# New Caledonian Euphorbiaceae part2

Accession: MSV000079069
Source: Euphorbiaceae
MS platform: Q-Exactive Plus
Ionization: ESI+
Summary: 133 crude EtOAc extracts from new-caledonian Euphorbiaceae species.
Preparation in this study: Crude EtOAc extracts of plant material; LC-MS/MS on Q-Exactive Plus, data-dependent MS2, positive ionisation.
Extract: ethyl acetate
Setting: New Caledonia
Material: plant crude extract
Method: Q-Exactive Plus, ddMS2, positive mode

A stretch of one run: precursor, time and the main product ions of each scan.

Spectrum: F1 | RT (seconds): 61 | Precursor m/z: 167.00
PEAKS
61.011  25 | 78.014  7 | 79.022  31 | 88.953  8 | 90.948  9 | 116.909  11 | 134.920  58 | 139.000  18 | 141.016  20 | 142.967  45 |
143.967  12 | 149.023  6 | 152.930  15 | 157.011  100
//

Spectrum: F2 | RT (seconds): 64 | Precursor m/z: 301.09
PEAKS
61.011  5 | 62.019  100 | 65.917  5 | 71.930  11 | 90.948  9 | 102.092  9 | 116.909  4 | 133.948  5 | 134.920  10 | 150.951  4 |
161.943  18 | 179.954  11 | 223.944  13 | 301.090  4
//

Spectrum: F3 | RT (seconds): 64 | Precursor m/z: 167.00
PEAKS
61.011  26 | 78.014  6 | 79.022  28 | 88.953  7 | 90.948  7 | 116.909  8 | 120.081  6 | 134.920  51 | 139.000  17 | 141.016  18 |
142.967  41 | 143.967  11 | 152.930  17 | 157.011  100
//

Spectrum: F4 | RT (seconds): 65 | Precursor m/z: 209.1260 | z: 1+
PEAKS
62.019  4 | 79.022  5 | 81.070  18 | 134.920  11 | 145.069  5 | 157.011  4 | 167.954  13 | 184.970  6 | 185.928  45 | 185.964  22 |
186.929  15 | 203.938  100 | 204.940  4 | 209.126  90
//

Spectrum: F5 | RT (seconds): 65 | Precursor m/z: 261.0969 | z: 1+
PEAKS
71.050  5 | 81.034  100 | 85.065  7 | 95.050  6 | 99.044  5 | 109.029  96 | 113.060  35 | 123.044  4 | 127.039  15 | 141.054  48 |
150.951  4 | 154.948  6 | 182.903  7 | 192.962  19
//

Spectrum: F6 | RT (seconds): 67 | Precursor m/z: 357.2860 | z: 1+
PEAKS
96.081  14 | 113.108  5 | 114.092  91 | 115.095  3 | 131.118  31 | 209.165  23 | 226.191  8 | 227.175  100 | 228.178  5 | 244.202  55 |
322.249  12 | 339.275  12 | 340.259  34 | 357.286  48
//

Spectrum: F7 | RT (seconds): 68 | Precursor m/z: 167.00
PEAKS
61.011  26 | 78.014  7 | 79.022  22 | 88.953  7 | 90.948  7 | 116.909  7 | 120.081  6 | 134.920  44 | 139.000  17 | 141.016  14 |
142.967  36 | 143.967  9 | 152.930  13 | 157.011  100
//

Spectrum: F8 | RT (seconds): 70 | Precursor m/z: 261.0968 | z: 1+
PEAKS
71.050  3 | 81.034  78 | 85.029  3 | 85.065  10 | 95.050  8 | 99.044  5 | 109.029  100 | 113.060  29 | 123.044  5 | 127.039  13 |
141.055  47 | 154.947  5 | 192.962  8 | 193.969  3
//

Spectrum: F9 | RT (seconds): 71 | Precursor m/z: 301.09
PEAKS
61.011  11 | 62.019  100 | 71.930  13 | 72.937  4 | 133.949  4 | 134.920  7 | 150.951  12 | 151.959  5 | 161.943  18 | 179.954  7 |
181.122  3 | 223.943  16 | 243.185  3 | 301.091  10
//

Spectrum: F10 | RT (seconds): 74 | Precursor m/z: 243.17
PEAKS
84.960  4 | 85.065  36 | 113.060  27 | 114.092  100 | 115.095  4 | 131.118  13 | 208.134  3
//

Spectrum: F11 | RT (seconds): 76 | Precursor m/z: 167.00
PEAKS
61.011  23 | 78.014  6 | 79.022  20 | 88.953  11 | 90.948  6 | 116.909  9 | 134.920  52 | 139.000  19 | 141.016  16 | 142.967  35 |
143.967  10 | 149.024  6 | 152.930  14 | 157.011  100
//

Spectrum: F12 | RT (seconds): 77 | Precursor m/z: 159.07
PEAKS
55.935  84 | 72.938  14 | 88.969  12 | 90.948  20 | 97.008  17 | 106.992  39 | 107.951  16 | 113.964  9 | 114.972  11 | 125.003  46 |
128.951  100 | 135.945  49 | 146.961  31 | 153.956  17
//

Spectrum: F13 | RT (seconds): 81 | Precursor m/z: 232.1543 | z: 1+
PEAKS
55.055  6 | 69.070  4 | 83.050  3 | 96.081  5 | 101.060  6 | 114.092  100 | 115.076  4 | 115.095  3 | 132.102  19 | 214.143  28
//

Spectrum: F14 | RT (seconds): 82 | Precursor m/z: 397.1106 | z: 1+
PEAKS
110.961  4 | 131.153  4 | 192.039  100 | 193.046  17 | 227.053  6 | 273.030  4 | 357.405  4 | 366.091  9 | 397.109  33
//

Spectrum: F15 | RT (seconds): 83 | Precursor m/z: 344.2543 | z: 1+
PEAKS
89.060  6 | 96.081  6 | 114.092  100 | 115.095  3 | 131.118  20 | 214.144  3 | 227.175  35 | 228.159  13 | 244.202  12 | 326.243  16 |
327.227  10
//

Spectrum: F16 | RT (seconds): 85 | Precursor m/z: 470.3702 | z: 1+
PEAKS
96.081  22 | 114.092  100 | 131.118  17 | 209.165  41 | 226.191  19 | 227.175  74 | 228.179  16 | 244.202  40 | 322.249  24 | 340.258  31 |
357.286  38 | 358.289  17 | 453.346  21 | 470.370  29
//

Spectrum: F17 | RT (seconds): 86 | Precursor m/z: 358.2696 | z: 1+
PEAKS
96.081  9 | 114.092  100 | 131.118  7 | 132.102  3 | 209.164  7 | 227.175  32 | 228.159  38 | 228.180  3 | 245.186  16 | 340.259  8 |
341.242  8 | 358.270  8
//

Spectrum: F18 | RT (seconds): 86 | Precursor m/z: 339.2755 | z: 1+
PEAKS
69.070  1 | 96.081  11 | 113.108  2 | 114.092  26 | 131.118  1 | 147.044  1 | 203.034  1 | 209.165  6 | 224.173  1 | 226.191  4 |
227.175  15 | 227.196  1 | 322.249  1 | 339.275  100
//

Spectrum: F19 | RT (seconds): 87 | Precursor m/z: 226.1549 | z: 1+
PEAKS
82.066  16 | 84.056  9 | 110.071  5 | 112.087  7 | 124.087  10 | 142.097  5 | 150.102  5 | 152.082  11 | 154.097  70 | 166.008  7 |
167.003  7 | 176.118  10 | 208.144  34 | 226.155  100
//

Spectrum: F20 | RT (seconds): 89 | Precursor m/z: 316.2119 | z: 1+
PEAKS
62.061  7 | 81.070  6 | 102.092  100 | 115.039  6 | 123.117  23 | 128.107  4
//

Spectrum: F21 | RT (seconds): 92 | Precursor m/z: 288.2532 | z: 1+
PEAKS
62.061  31 | 69.071  12 | 84.081  8 | 85.065  3 | 102.092  49 | 128.107  4 | 146.117  2 | 148.133  5 | 184.169  40 | 185.172  2 |
188.164  23 | 202.180  38 | 203.183  3 | 288.253  100
//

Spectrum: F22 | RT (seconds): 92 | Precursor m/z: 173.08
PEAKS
71.050  100 | 72.938  5 | 89.940  10 | 90.948  6 | 107.951  8 | 113.060  2 | 125.961  2 | 130.967  21 | 141.019  2 | 148.977  23 |
149.940  2 | 149.961  3 | 173.080  3
//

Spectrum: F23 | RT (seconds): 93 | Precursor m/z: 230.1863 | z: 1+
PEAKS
61.011  9 | 69.034  14 | 69.070  24 | 72.056  29 | 83.050  17 | 84.081  11 | 102.092  18 | 111.044  24 | 114.092  10 | 120.102  21 |
127.087  11 | 144.113  18 | 162.124  79 | 230.186  100
//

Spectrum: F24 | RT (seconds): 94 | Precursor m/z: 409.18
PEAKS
61.963  2 | 107.931  2 | 409.183  100
//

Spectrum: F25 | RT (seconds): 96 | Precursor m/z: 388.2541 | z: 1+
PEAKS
79.022  4 | 89.060  100 | 133.086  40 | 137.169  3
//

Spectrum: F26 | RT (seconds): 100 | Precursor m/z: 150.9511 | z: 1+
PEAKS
61.011  100 | 67.935  6 | 72.938  20 | 87.027  6 | 90.948  8 | 102.930  11 | 105.917  7 | 105.963  16 | 107.960  11 | 120.941  36 |
128.019  7 | 135.928  20 | 138.951  18 | 150.951  37
//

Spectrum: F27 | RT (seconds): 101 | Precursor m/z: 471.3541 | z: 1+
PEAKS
63.932  12 | 63.936  25 | 96.081  21 | 114.092  100 | 209.165  39 | 227.175  53 | 228.159  77 | 245.186  43 | 322.249  22 | 340.260  17 |
341.241  31 | 358.270  43 | 453.343  28 | 471.354  40
//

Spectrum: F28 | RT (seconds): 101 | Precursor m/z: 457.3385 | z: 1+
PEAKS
96.081  12 | 114.092  100 | 131.118  13 | 209.165  9 | 214.143  3 | 226.192  10 | 227.175  50 | 228.160  20 | 244.202  19 | 327.228  9 |
340.259  18 | 357.286  10 | 439.327  17 | 440.317  7
//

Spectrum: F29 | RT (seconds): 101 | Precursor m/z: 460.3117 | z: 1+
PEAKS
87.045  3 | 89.060  100 | 133.086  34 | 140.832  3 | 177.112  3 | 237.171  3 | 286.927  3 | 328.197  3 | 419.234  3
//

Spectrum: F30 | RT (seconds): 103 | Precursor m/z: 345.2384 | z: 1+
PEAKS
69.070  3 | 96.081  6 | 114.092  100 | 115.075  4 | 132.102  15 | 214.143  3 | 227.176  7 | 228.159  58 | 229.162  4 | 245.186  14 |
327.228  23
//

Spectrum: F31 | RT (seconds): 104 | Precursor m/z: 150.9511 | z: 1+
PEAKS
61.011  100 | 63.907  11 | 67.935  9 | 72.938  17 | 90.948  9 | 102.930  9 | 105.917  8 | 105.963  14 | 107.960  10 | 120.941  37 |
128.019  9 | 135.928  25 | 138.951  14 | 150.951  35
//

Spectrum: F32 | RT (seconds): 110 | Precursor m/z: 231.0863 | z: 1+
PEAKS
55.055  5 | 57.034  5 | 61.011  10 | 69.034  100 | 69.070  8 | 74.932  5 | 83.086  47 | 84.960  4 | 87.045  34 | 111.081  11 |
129.055  33 | 170.956  8 | 175.097  4 | 226.954  3
//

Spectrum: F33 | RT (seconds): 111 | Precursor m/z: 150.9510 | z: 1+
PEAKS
61.011  100 | 67.936  8 | 72.938  22 | 90.948  12 | 102.930  7 | 105.917  8 | 105.963  16 | 107.960  8 | 120.941  37 | 128.019  10 |
135.928  24 | 138.951  13 | 140.951  7 | 150.951  33
//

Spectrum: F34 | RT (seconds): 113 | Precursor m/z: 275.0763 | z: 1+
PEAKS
69.034  7 | 71.050  7 | 75.045  7 | 81.034  100 | 85.029  12 | 99.008  26 | 99.044  8 | 109.029  50 | 113.060  8 | 121.065  8 |
123.008  8 | 137.023  4 | 141.055  11 | 155.034  13
//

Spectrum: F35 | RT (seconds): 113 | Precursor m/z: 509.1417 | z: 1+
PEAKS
114.940  13 | 147.044  18 | 295.807  15 | 360.415  16 | 451.214  96 | 491.318  100 | 509.141  55
//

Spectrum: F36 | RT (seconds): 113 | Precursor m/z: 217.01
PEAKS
61.011  13 | 65.091  3 | 79.022  2 | 114.092  13 | 115.095  15 | 139.000  6 | 157.011  100 | 174.985  2 | 217.014  4
//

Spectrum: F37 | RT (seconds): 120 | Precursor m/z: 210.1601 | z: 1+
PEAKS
69.070  21 | 86.035  3 | 100.076  3 | 125.095  2 | 142.098  100 | 143.101  3 | 210.160  11
//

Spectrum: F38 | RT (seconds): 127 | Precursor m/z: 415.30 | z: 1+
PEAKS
96.081  3 | 113.108  3 | 114.092  100 | 115.076  3 | 115.095  11 | 132.102  4 | 169.133  2 | 209.165  3 | 227.175  6 | 228.159  24 |
229.163  6 | 245.186  7 | 340.260  2 | 341.242  5
//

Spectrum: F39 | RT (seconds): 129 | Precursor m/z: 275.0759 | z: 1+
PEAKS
53.039  5 | 57.034  4 | 69.034  7 | 71.050  6 | 75.045  6 | 81.034  100 | 85.029  13 | 85.065  4 | 99.008  24 | 99.044  7 |
109.029  49 | 113.060  11 | 127.039  3 | 141.054  11
//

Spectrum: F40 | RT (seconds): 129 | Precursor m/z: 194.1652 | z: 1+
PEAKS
69.070  16 | 84.056  7 | 84.081  3 | 126.103  100 | 127.106  3 | 194.165  23
//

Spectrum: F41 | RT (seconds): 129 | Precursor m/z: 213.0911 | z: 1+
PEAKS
55.935  5 | 88.076  12 | 91.055  46 | 95.050  4 | 107.050  7 | 119.049  100 | 120.052  2 | 120.058  4 | 167.086  7 | 177.070  4 |
195.081  10 | 198.066  3 | 211.076  5 | 213.089  16
//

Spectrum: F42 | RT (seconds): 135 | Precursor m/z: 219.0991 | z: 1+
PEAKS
61.011  7 | 63.979  2 | 79.022  1 | 109.102  1 | 134.956  11 | 150.951  8 | 152.966  2 | 157.011  10 | 158.013  2 | 159.007  20 |
192.962  10 | 219.099  100
//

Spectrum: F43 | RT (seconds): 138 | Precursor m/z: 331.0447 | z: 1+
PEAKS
114.092  3 | 253.013  2 | 271.024  16 | 299.019  100 | 300.023  9 | 300.998  2 | 315.015  3 | 316.021  50 | 317.025  4 | 331.045  57
//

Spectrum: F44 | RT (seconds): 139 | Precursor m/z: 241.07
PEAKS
69.070  2 | 84.960  100 | 102.971  9 | 159.065  7 | 162.974  64 | 174.124  7 | 180.984  53 | 181.048  5 | 181.997  4 | 198.995  4 |
208.884  5
//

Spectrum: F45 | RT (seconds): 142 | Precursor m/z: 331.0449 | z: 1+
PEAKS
271.023  14 | 299.018  100 | 300.023  10 | 300.997  2 | 316.021  50 | 317.025  4 | 331.045  53
//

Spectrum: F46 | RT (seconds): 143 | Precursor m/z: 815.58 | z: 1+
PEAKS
814.578  100 | 815.581  96
//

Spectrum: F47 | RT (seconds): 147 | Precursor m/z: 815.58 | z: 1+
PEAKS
62.952  1 | 64.018  10 | 64.022  4 | 64.024  2 | 98.993  1 | 261.819  1 | 272.960  1 | 329.750  1 | 345.383  1 | 479.203  1 |
815.580  100
//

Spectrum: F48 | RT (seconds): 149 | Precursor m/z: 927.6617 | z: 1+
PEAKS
64.456  1 | 927.661  100
//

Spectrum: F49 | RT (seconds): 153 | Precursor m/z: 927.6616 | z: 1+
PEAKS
126.077  1 | 127.885  1 | 212.913  1 | 275.798  1 | 309.726  1 | 323.086  1 | 707.924  1 | 927.660  100
//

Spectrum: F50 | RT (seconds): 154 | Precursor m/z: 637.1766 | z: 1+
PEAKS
69.034  48 | 71.050  11 | 83.050  13 | 85.029  18 | 111.044  16 | 114.091  3 | 129.055  22 | 287.055  10 | 303.016  4 | 303.050  100 |
304.052  4 | 345.062  2 | 515.993  2
//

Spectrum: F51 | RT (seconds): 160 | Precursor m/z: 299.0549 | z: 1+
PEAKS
114.091  4 | 121.029  4 | 145.028  9 | 177.018  12 | 195.028  6 | 212.046  5 | 223.023  8 | 227.070  13 | 243.065  17 | 255.065  8 |
271.060  100 | 272.064  7 | 299.055  53
//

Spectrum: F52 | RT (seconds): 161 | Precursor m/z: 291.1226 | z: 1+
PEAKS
159.081  20 | 161.096  8 | 170.072  17 | 171.080  13 | 187.075  28 | 189.091  12 | 198.067  11 | 199.075  10 | 204.078  10 | 216.078  26 |
231.101  72 | 249.112  100 | 250.115  8 | 291.123  34
//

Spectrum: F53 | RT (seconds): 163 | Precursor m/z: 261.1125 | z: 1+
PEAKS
114.092  3 | 141.070  13 | 159.081  12 | 169.065  10 | 170.072  3 | 174.067  8 | 186.067  14 | 189.091  39 | 191.107  6 | 192.962  3 |
201.091  100 | 202.095  6 | 219.102  57 | 261.111  8
//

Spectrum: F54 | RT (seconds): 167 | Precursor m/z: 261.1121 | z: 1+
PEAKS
131.086  5 | 141.069  8 | 157.065  5 | 159.080  11 | 169.064  13 | 170.072  5 | 174.068  8 | 186.067  16 | 189.091  47 | 191.107  6 |
201.091  100 | 202.094  7 | 219.101  60 | 220.105  5
//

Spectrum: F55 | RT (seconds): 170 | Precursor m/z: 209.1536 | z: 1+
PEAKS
69.034  9 | 81.034  10 | 107.086  11 | 109.065  11 | 121.101  13 | 123.080  10 | 149.096  9 | 149.132  10 | 165.127  100 | 166.131  9 |
185.927  11 | 186.927  9 | 203.938  27 | 209.153  17
//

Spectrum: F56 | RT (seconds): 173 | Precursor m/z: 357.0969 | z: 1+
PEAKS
72.081  7 | 105.070  4 | 114.091  4 | 133.065  6 | 137.059  4 | 146.036  10 | 147.044  11 | 148.051  4 | 149.023  7 | 161.059  100 |
162.068  19 | 177.018  4 | 179.034  38 | 339.086  13
//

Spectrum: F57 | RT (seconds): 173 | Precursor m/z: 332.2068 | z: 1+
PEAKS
61.012  3 | 114.092  19 | 272.027  10 | 285.853  16 | 290.156  4 | 300.022  100 | 301.026  10 | 307.780  4 | 317.024  50
//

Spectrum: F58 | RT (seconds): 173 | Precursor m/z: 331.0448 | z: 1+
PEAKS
271.023  16 | 299.018  100 | 300.022  10 | 300.997  2 | 315.014  7 | 316.021  49 | 317.023  4 | 331.044  56
//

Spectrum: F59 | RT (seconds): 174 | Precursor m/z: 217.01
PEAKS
61.011  15 | 64.040  10 | 69.070  4 | 79.022  3 | 139.000  7 | 148.087  14 | 155.070  4 | 157.011  100 | 158.014  3 | 174.985  4 |
217.014  3
//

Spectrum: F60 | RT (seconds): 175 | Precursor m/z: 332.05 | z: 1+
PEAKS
114.091  3 | 253.013  3 | 271.023  18 | 272.027  4 | 299.018  100 | 300.022  32 | 300.998  3 | 301.027  3 | 316.021  54 | 317.024  17 |
332.048  19
//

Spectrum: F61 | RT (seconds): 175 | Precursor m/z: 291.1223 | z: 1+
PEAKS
79.055  8 | 81.070  8 | 95.086  7 | 131.086  20 | 135.080  19 | 149.096  16 | 159.080  8 | 161.096  8 | 187.075  26 | 189.091  7 |
216.078  27 | 231.102  66 | 249.112  100 | 291.122  35
//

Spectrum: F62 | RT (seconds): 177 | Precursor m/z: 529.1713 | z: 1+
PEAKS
64.035  24 | 114.092  11 | 119.049  10 | 147.044  100 | 148.048  4 | 155.955  2
//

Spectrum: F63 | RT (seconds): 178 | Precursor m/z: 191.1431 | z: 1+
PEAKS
71.050  18 | 105.070  15 | 107.086  43 | 109.065  19 | 109.101  73 | 121.101  31 | 131.086  36 | 133.101  33 | 135.080  65 | 147.117  15 |
149.096  15 | 149.132  17 | 173.132  53 | 191.143  100
//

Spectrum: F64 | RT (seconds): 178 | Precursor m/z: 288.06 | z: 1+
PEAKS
94.065  3 | 121.029  5 | 153.018  6 | 165.018  5 | 195.092  39 | 213.054  2 | 258.052  3 | 288.058  100
//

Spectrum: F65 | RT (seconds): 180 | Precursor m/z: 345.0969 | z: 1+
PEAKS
98.097  6 | 107.049  6 | 114.092  5 | 141.055  3 | 163.039  33 | 167.034  6 | 229.086  56 | 230.089  4 | 257.080  100 | 258.084  7 |
285.075  23 | 313.033  3
//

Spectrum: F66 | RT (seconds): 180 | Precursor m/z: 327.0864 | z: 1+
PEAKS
64.966  2 | 163.039  59 | 164.042  3 | 167.034  2 | 229.086  100 | 230.089  8 | 257.081  61 | 258.084  5 | 267.107  2 | 285.075  26 |
286.079  3
//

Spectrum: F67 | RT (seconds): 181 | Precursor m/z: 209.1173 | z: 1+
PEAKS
55.055  31 | 67.055  32 | 79.055  59 | 81.070  50 | 83.086  28 | 93.070  98 | 95.086  100 | 107.086  79 | 117.070  24 | 121.101  28 |
135.117  76 | 145.101  60 | 163.112  47 | 203.938  42
//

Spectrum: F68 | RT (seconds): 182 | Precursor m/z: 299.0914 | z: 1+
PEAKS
163.039  67 | 179.034  26 | 197.044  9 | 229.086  100 | 230.089  8 | 257.081  43 | 258.085  3
//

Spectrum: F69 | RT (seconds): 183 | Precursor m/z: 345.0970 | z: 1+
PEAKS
65.928  5 | 65.931  5 | 83.086  2 | 114.091  4 | 141.055  3 | 146.937  3 | 148.862  2 | 163.038  37 | 167.034  10 | 218.981  3 |
229.086  62 | 257.080  100 | 258.083  6 | 285.075  23
//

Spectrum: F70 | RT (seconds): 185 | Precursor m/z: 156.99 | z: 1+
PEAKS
53.940  5 | 61.011  5 | 74.938  18 | 78.997  16 | 92.948  6 | 97.008  30 | 106.992  86 | 110.071  3 | 115.964  58 | 116.005  5 |
125.002  100 | 126.955  8 | 133.950  3 | 133.974  11
//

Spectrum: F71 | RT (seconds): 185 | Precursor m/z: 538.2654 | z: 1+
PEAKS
105.070  3 | 133.065  9 | 161.059  41 | 192.077  4 | 193.086  100 | 194.089  3
//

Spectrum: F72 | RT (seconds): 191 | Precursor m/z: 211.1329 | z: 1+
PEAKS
64.096  35 | 67.055  35 | 81.070  100 | 91.055  36 | 97.065  24 | 105.070  57 | 109.065  24 | 119.086  56 | 121.101  35 | 123.117  52 |
133.101  26 | 147.117  92 | 157.101  41 | 175.111  29
//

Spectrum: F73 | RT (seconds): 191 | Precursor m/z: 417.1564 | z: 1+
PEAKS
98.097  24 | 114.091  6 | 167.070  3 | 173.060  2 | 181.049  2 | 182.154  11 | 191.974  2 | 236.011  2 | 248.938  2 | 290.363  2 |
417.156  100
//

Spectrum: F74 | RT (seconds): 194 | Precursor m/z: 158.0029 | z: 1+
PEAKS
55.935  23 | 74.938  4 | 78.997  20 | 90.948  5 | 97.008  32 | 106.992  97 | 107.951  4 | 115.964  12 | 117.960  6 | 125.003  100 |
128.951  27 | 135.945  14 | 146.961  8 | 153.956  4
//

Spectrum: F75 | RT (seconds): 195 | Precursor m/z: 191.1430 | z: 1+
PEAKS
61.011  38 | 71.050  31 | 105.070  28 | 105.963  38 | 107.086  100 | 109.101  83 | 121.101  91 | 131.085  51 | 133.101  47 | 135.080  27 |
147.117  38 | 150.950  32 | 173.132  69 | 191.143  96
//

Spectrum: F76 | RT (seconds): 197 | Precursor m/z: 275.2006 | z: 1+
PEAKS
67.055  28 | 79.055  24 | 81.070  44 | 91.054  48 | 93.070  25 | 95.086  28 | 105.070  79 | 107.086  40 | 119.085  76 | 131.086  31 |
133.101  100 | 145.101  25 | 147.117  67 | 275.200  100
//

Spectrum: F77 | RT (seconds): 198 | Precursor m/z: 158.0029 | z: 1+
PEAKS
55.935  21 | 78.997  20 | 83.086  7 | 90.948  5 | 97.008  29 | 106.992  100 | 107.951  5 | 115.964  10 | 117.960  4 | 125.003  98 |
128.951  27 | 135.945  12 | 146.961  7 | 153.956  4
//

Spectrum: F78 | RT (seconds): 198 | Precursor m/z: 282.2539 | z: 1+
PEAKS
60.056  23 | 69.070  73 | 72.056  17 | 73.040  5 | 86.097  11 | 104.107  31 | 111.092  7 | 128.118  41 | 140.118  13 | 146.129  24 |
196.181  14 | 214.191  62 | 264.243  6 | 282.254  100
//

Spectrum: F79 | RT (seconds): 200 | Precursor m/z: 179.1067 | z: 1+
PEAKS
61.011  11 | 93.070  22 | 105.070  11 | 107.086  43 | 121.065  15 | 133.101  100 | 134.956  31 | 135.117  7 | 150.951  18 | 152.966  9 |
157.011  16 | 161.096  56 | 174.985  16 | 179.107  62
//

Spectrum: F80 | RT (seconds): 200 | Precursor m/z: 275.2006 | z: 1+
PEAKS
67.055  27 | 69.070  23 | 81.070  32 | 91.055  35 | 93.070  30 | 95.086  30 | 105.070  65 | 107.086  34 | 119.086  65 | 131.086  23 |
133.101  100 | 145.101  24 | 147.117  58 | 275.200  81
//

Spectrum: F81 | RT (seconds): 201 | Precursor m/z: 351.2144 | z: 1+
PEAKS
67.055  5 | 81.070  8 | 93.070  5 | 95.086  4 | 105.070  6 | 109.101  5 | 119.086  7 | 121.101  6 | 163.112  7 | 253.130  6 |
273.925  7 | 319.189  5 | 333.193  7 | 351.214  100
//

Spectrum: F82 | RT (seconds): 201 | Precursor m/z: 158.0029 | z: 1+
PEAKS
55.935  22 | 72.938  4 | 74.938  5 | 78.997  18 | 90.948  5 | 97.008  29 | 106.992  100 | 107.951  4 | 115.964  12 | 117.960  5 |
125.003  96 | 128.951  25 | 135.945  12 | 146.961  7
//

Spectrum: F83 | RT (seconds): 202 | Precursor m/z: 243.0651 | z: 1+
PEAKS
121.029  2 | 149.023  86 | 150.027  4 | 197.060  2 | 215.070  100 | 216.073  9 | 243.065  13
//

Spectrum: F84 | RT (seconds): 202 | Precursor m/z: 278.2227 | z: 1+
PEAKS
69.070  100 | 70.074  2 | 100.076  11 | 111.092  6 | 124.087  6 | 125.071  23 | 142.097  23 | 149.023  5 | 192.150  2 | 210.160  22 |
278.222  18
//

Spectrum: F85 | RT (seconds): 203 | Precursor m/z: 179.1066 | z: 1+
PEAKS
59.050  6 | 91.055  5 | 93.070  22 | 105.070  11 | 107.086  46 | 119.086  5 | 121.065  15 | 133.101  100 | 134.104  4 | 134.956  6 |
135.117  5 | 137.060  5 | 161.096  59 | 179.107  85
//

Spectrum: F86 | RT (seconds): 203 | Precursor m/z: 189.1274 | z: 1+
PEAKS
69.034  6 | 79.022  7 | 105.070  7 | 119.086  13 | 133.101  7 | 144.947  8 | 145.101  17 | 147.080  11 | 147.117  23 | 156.093  34 |
159.117  14 | 171.117  69 | 174.104  9 | 189.127  100
//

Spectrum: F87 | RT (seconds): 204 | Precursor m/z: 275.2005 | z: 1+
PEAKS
67.055  25 | 81.070  46 | 91.055  44 | 93.070  42 | 95.086  38 | 105.070  80 | 107.086  38 | 119.086  87 | 121.101  27 | 131.086  27 |
133.101  100 | 145.101  40 | 147.117  71 | 275.200  97
//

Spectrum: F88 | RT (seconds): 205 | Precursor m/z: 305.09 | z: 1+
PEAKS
107.049  50 | 108.053  34 | 163.039  45 | 164.042  52 | 165.044  8 | 167.034  57 | 168.037  56 | 169.039  11 | 182.053  7 | 229.086  23 |
230.089  100 | 231.092  20 | 258.084  28 | 286.079  7
//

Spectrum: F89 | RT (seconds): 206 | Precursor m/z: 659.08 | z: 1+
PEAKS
256.974  13 | 328.003  47 | 329.009  25 | 355.997  18 | 357.006  100 | 358.010  16 | 374.009  40 | 375.015  29 | 404.990  16 | 505.022  25 |
506.026  14 | 523.034  24 | 594.061  12 | 622.057  15
//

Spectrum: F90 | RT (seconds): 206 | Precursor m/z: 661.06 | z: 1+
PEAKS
121.029  100 | 192.959  68 | 329.010  27 | 357.006  86 | 358.011  20 | 358.986  20 | 375.016  35 | 403.983  22 | 404.991  69 | 405.995  28 |
421.993  20 | 477.027  34 | 494.028  30 | 523.031  22
//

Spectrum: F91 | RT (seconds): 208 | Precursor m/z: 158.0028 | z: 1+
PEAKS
55.935  19 | 74.938  5 | 78.998  18 | 90.948  4 | 97.008  31 | 106.992  100 | 107.951  4 | 115.964  11 | 117.960  5 | 125.003  95 |
128.951  25 | 135.945  12 | 146.961  6 | 153.956  3
//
